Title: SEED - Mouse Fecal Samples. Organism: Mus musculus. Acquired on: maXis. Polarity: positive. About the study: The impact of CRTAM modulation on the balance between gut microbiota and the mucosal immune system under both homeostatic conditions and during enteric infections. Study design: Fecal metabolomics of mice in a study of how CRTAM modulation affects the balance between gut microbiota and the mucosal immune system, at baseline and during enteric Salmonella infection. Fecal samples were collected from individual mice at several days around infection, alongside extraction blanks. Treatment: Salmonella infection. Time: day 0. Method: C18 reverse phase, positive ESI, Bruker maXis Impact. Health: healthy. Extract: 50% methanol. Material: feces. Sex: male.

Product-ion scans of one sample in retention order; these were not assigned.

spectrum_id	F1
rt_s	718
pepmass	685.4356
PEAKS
685.4341 (999)
683.6169 (27)
683.5447 (21)
683.4398 (21)
343.2263 (17)
243.9408 (18)
237.1110 (18)
226.9504 (93)
218.9162 (41)
216.9216 (67)
158.9645 (22)
123.0400 (39)
90.9770 (17)

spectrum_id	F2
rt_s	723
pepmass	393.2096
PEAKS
393.2083 (999)
391.1930 (74)
335.1778 (63)
226.9543 (98)
191.0257 (80)
183.0175 (53)
158.9625 (185)
90.9746 (258)

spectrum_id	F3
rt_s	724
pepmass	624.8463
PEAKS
623.0309 (168)
622.0283 (999)
558.0197 (42)
540.0070 (110)
477.9850 (31)
455.9896 (25)
393.9710 (23)
226.9500 (43)
216.9207 (29)
200.9512 (72)

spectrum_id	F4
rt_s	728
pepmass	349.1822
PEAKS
349.1838 (999)
347.1607 (58)
268.0631 (56)
254.1387 (62)
230.1398 (397)
213.1128 (55)
148.0853 (164)
90.9737 (72)
